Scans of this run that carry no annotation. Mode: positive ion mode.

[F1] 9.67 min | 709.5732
mass_to_charge = np.array([125.8353,150.9648,183.1387,193.1968,210.0629,233.1580,243.0946,243.1419,261.2224,281.2472,309.2776,310.2818,318.1042,337.1070,351.2129,351.2837,364.9874,365.1356,365.2247,366.0785,366.1384,367.1400,427.3548,429.2504,640.0280,706.5125,707.0319,707.5707])
i = np.array([1,1,2,1,1,1,3,1,2,1,12,2,1,2,1,1,2,100,1,1,32,7,1,1,1,1,2,2])

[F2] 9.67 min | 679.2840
mass_to_charge = np.array([105.0686,135.0424,141.1664,173.1531,175.1315,213.1839,235.1384,241.2049,269.2432,281.2935,283.2538,313.1798,337.1024,338.1084,365.1351,366.1396,403.2436,405.3706,473.2897,478.0295,615.4491,640.6016,663.4517,664.4626,675.4453,676.4836,676.6005,677.5430])
i = np.array([2,2,2,2,2,2,2,2,2,2,4,2,48,13,100,27,2,2,2,2,2,2,5,2,2,2,3,2])

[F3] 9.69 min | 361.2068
mass_to_charge = np.array([105.0336,106.0363,107.9663,123.9489,129.9525,150.0380,158.9591,163.0764,164.0784,165.0835,226.9515,235.9168,319.2972])
i = np.array([52,10,2,2,2,2,2,100,23,2,2,2,2])

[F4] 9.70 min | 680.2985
mass_to_charge = np.array([145.1010,147.1175,229.9538,239.1652,244.1974,264.1843,267.1562,283.2624,303.3323,327.0765,330.7065,337.1045,338.1082,361.2254,365.1360,366.1420,367.1430,368.1437,377.2293,378.2409,402.3023,452.3568,481.8065,600.4382,663.4599,676.6116,677.4633,677.6001])
i = np.array([2,4,2,2,2,3,2,3,2,3,2,51,13,3,100,16,5,3,3,3,3,2,2,2,2,3,2,2])

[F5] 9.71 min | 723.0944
mass_to_charge = np.array([115.1103,117.0923,139.9172,141.1131,173.1501,177.1081,183.1012,195.1281,211.1914,227.8780,255.1459,281.2337,283.2583,337.1119,347.1225,367.3315,372.9932,379.9181,381.1195,453.3511,535.3411,545.2501,716.9561,720.5027,720.6364,720.6558,720.8668,721.3224])
i = np.array([20,18,20,20,20,17,18,20,19,20,18,19,27,38,17,18,19,21,34,18,18,18,19,20,34,28,18,100])

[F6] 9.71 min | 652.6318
mass_to_charge = np.array([93.0615,109.1014,121.1009,183.0931,189.0901,213.1319,242.2283,243.9427,255.2374,256.2365,263.8192,281.2431,282.2524,283.2546,284.1488,304.2264,309.2799,309.8777,311.1881,317.2468,335.2963,337.1057,338.1083,339.1145,365.1587,404.3467,618.6007,649.4495])
i = np.array([4,4,4,5,4,4,4,4,4,6,4,6,4,4,4,3,15,4,4,3,4,100,38,6,4,4,4,6])

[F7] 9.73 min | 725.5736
mass_to_charge = np.array([115.1108,132.9846,141.1168,173.1540,174.1599,203.1836,233.1719,243.1388,250.1994,284.2659,322.9134,330.6555,337.1071,349.2779,381.1093,714.0328,714.5269,715.0438,716.5137,717.5253,721.5415,722.0320,722.2520,722.5458,722.8339,723.0543,723.5510,724.0576])
i = np.array([19,8,8,32,9,8,12,7,7,7,10,8,14,9,22,14,19,11,8,8,9,7,8,100,10,86,62,31])

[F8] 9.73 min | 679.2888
mass_to_charge = np.array([145.0985,149.1308,161.0995,171.1209,194.0989,214.1605,247.0923,282.2447,283.2633,307.2674,308.2634,327.0750,337.1043,338.1050,339.1050,361.2316,365.1357,365.1989,366.1383,367.1417,439.1952,446.3250,475.3814,663.4369,676.5240,676.5987,677.4288,677.4922])
i = np.array([2,2,3,2,2,2,2,2,4,2,2,2,37,12,3,3,100,2,18,5,2,2,2,3,3,3,2,3])

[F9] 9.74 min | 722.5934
mass_to_charge = np.array([115.1105,117.0922,173.1538,174.1558,231.1913,251.1817,283.2630,309.2827,327.7658,371.2401,381.1118,404.3105,407.2905,689.5744,714.0269,714.2110,714.5322,715.5348,716.0455,716.5118,719.4897,719.5679,720.2103,720.5430,720.6387])
i = np.array([100,96,70,50,66,41,35,44,33,45,82,32,43,38,95,35,76,46,35,46,90,40,54,37,88])

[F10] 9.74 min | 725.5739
mass_to_charge = np.array([115.1109,117.0916,173.1531,213.0069,231.1522,231.2013,233.1775,250.1963,286.1935,299.9513,311.2279,313.2026,337.1036,365.1179,381.1064,409.8346,411.3647,679.4355,714.0430,722.0464,722.3247,722.5533,722.6643,722.7721,723.0511,723.3248,723.5541,724.0555])
i = np.array([12,7,18,5,4,4,4,4,6,5,9,4,6,4,5,5,5,5,10,5,7,87,7,5,100,5,50,20])

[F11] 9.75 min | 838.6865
mass_to_charge = np.array([115.1126,117.0904,133.0970,173.1575,175.1300,227.2060,231.1926,233.1829,243.9394,249.1564,271.2437,291.9778,341.0257,347.2779,359.0253,383.2426,389.2566,407.3066,413.2834,487.3362,516.3419,533.8696,686.0180,727.5104,729.9728,767.6214,831.1002,834.6972])
i = np.array([59,54,54,100,56,85,67,90,56,54,51,51,62,51,64,54,62,51,56,51,54,56,59,51,56,69,54,82])

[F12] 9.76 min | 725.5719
mass_to_charge = np.array([115.1121,173.1539,183.0983,214.1619,231.1942,232.1958,233.1720,356.7720,367.3197,381.1114,385.8159,466.2693,598.4708,712.5305,714.0329,714.5311,715.0429,715.5516,716.5196,717.0117,721.6910,722.3201,722.5515,723.0522,723.5558,724.0554])
i = np.array([5,16,3,3,4,3,5,4,3,4,4,3,3,3,11,6,4,3,4,3,4,5,89,100,41,17])

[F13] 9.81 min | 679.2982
mass_to_charge = np.array([105.0707,141.1179,159.1195,165.0938,185.1327,185.8937,186.1242,214.7721,243.1731,254.9554,267.1691,274.9206,283.2642,290.7188,301.9002,337.1051,338.1076,339.1075,361.2325,364.2283,365.1369,366.1417,367.1404,381.2640,417.8111,456.8165,576.4909,677.5433])
i = np.array([3,4,3,3,3,3,3,3,3,3,4,3,4,3,3,60,16,5,3,3,100,24,6,3,3,3,3,4])

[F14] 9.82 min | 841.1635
mass_to_charge = np.array([107.9683,115.1089,118.0937,158.1303,173.1531,174.1515,175.1320,231.1919,233.1805,241.1495,251.1976,269.2629,269.7232,301.8968,331.1440,333.9468,343.8922,429.2804,439.8629,750.8787,779.9392,833.5327,838.1200,838.6304,838.9607,839.1366,839.5699,839.6322])
i = np.array([8,16,9,8,39,10,12,8,23,9,8,10,8,9,8,10,8,8,8,8,8,8,11,55,8,100,13,48])

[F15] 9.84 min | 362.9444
mass_to_charge = np.array([105.0341,106.0379,123.0448,158.9640,163.0750,164.0815,165.0862,195.1252,226.9556,227.9649,243.1017,296.8690,299.0566,328.2248,343.1519,344.1552,347.3076])
i = np.array([37,22,8,4,100,35,6,6,25,7,6,6,6,5,12,18,5])

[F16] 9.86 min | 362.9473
mass_to_charge = np.array([105.0330,106.0370,115.8592,158.9676,163.0751,164.0774,226.9519,249.0246,279.9146,318.2213,323.6964,343.1632,344.1552,348.2722,361.2950])
i = np.array([50,9,7,7,100,29,16,7,7,5,5,9,9,4,5])

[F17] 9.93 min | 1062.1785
mass_to_charge = np.array([112.0882,121.1030,141.1145,142.1158,184.1249,192.9344,201.1002,224.0134,230.1346,237.1521,268.9432,287.2743,312.6840,313.1940,353.0674,544.7159,616.3522,627.1804,653.6870,673.5864,674.8461,744.9187,854.6346,931.0522,948.9075,961.9431])
i = np.array([39,5,100,21,6,5,8,5,5,5,5,5,5,5,5,5,6,7,6,5,5,5,5,5,5,6])

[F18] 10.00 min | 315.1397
mass_to_charge = np.array([105.0312,106.0323,107.0385,145.0506,149.0601,150.0620,162.9927,177.0894,197.0098,198.9629,212.9227,213.8900,217.8836,246.9142,246.9579,247.8900,260.0539,265.8251,285.8841,289.1646,293.9047,313.2256,313.3734])
i = np.array([28,6,5,4,100,36,4,9,4,4,5,4,4,5,4,5,5,7,4,4,4,4,8])

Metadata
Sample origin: Homo sapiens
Acquired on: maXis
Material: skin swab
Study: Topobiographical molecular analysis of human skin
